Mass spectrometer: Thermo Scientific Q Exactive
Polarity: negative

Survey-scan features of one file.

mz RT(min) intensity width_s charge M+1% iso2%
174.016 14.02 4.4e5 10 - - -
430.844 14.02 3.6e5 8 - - -
160.993 14.02 2.5e5 15 - - -
274.177 14.02 2.3e5 10 - - -
98.964 14.02 1.9e5 8 - - -
613.140 14.02 1.8e5 12 - - -
454.918 14.02 1.8e5 8 - - -
134.916 14.02 1.7e5 8 - - -
341.109 14.02 1.6e5 13 - - -
97.959 14.02 1.4e5 8 - - -
468.782 14.02 1.3e5 7 - - -
356.922 14.02 1.3e5 13 - - -
173.008 14.02 1.2e5 8 - - -
535.036 14.02 1.1e5 10 - - -
288.859 14.02 1.1e5 7 - - -
79.957 14.02 1.1e5 20 - - -
744.851 14.02 1.1e5 8 - - -
214.955 14.02 1.1e5 11 - - -
216.994 14.02 1.0e5 15 - - -
116.959 14.02 9.8e4 15 - - -
96.929 14.05 3.0e5 10 - - -
96.990 14.05 2.6e5 10 - - -
136.051 14.05 2.1e5 26 - - -
401.130 14.05 1.3e5 14 - - -
76.039 14.05 1.1e5 13 - - -
565.047 14.07 6.6e5 8 1 22 -
392.017 14.07 6.4e5 8 - - -
252.486 14.07 6.3e5 8 - - -
568.057 14.07 6.1e5 8 1 27 -
858.054 14.07 5.2e5 6 - - -
707.000 14.07 4.1e5 6 - - -
798.034 14.07 4.1e5 6 - - -
603.003 14.07 3.7e5 6 - - -
570.064 14.07 3.5e5 8 - - -
606.013 14.07 3.4e5 6 - - -
700.057 14.07 3.4e5 6 - - -
429.972 14.07 3.3e5 6 - - -
505.978 14.07 3.2e5 8 - - -
578.009 14.07 2.8e5 8 - - -
304.061 14.07 2.6e5 8 - - -
543.934 14.07 2.5e5 6 - - -
300.049 14.07 2.2e5 8 - - -
675.986 14.07 2.0e5 6 - - -
290.099 14.07 1.3e5 5 - - -
342.016 14.07 1.2e5 6 - - -
540.052 14.10 8.2e5 8 1 17 -
375.038 14.10 6.2e5 8 - - -
323.028 14.10 5.4e5 8 - - -
376.022 14.10 4.5e5 6 - - -
490.914 14.10 3.5e5 8 - - -
337.054 14.10 3.0e5 8 - - -
532.924 14.10 2.9e5 8 - - -
413.978 14.10 2.6e5 5 - - -
154.001 14.10 2.3e5 8 - - -
263.097 14.10 1.9e5 18 - - -
277.033 14.10 1.3e5 6 - - -
162.893 14.10 1.1e5 6 - - -
376.906 14.12 6.7e5 8 - - -
463.977 14.12 6.6e5 6 - - -
158.939 14.12 5.7e5 12 - - -
593.049 14.12 2.8e5 6 - - -
436.945 14.12 2.7e5 6 - - -
236.918 14.12 2.4e5 6 - - -
313.081 14.12 2.2e5 6 - - -
178.979 14.12 2.1e5 8 - - -
296.958 14.12 2.1e5 6 - - -
394.935 14.12 1.9e5 8 - - -
251.989 14.12 1.8e5 6 - - -
216.919 14.12 1.8e5 6 - - -
238.958 14.12 1.7e5 9 - - -
225.061 14.12 1.6e5 6 - - -
121.040 14.12 1.6e5 9 - - -
288.083 14.12 1.0e5 7 - - -
360.932 14.15 8.7e5 6 - - -
744.104 14.15 8.4e5 9 1 30 -
196.983 14.15 8.1e5 9 - - -
94.980 14.15 6.1e5 22 - - -
474.940 14.15 5.8e5 6 - - -
442.934 14.15 5.6e5 6 - - -
516.950 14.15 5.1e5 7 - - -
328.058 14.15 4.7e5 13 - - -
87.009 14.15 3.7e5 12 - - -
359.064 14.15 3.7e5 7 - - -
535.083 14.15 3.6e5 7 - - -
545.980 14.15 2.6e5 7 - - -
125.024 14.15 2.6e5 11 - - -
284.098 14.15 2.5e5 8 - - -
287.099 14.15 2.5e5 9 - - -
378.961 14.15 2.3e5 6 - - -
360.048 14.15 2.0e5 6 - - -
415.062 14.15 1.9e5 6 - - -
227.064 14.15 1.9e5 6 - - -
196.994 14.15 1.8e5 12 - - -
302.947 14.15 1.7e5 6 - - -
215.032 14.15 1.7e5 11 - - -
684.084 14.15 1.6e5 6 - - -
335.063 14.15 1.6e5 6 - - -
101.006 14.15 1.0e5 23 - - -
426.034 14.15 9.9e4 11 - - -
200.054 14.17 8.2e5 18 - - -
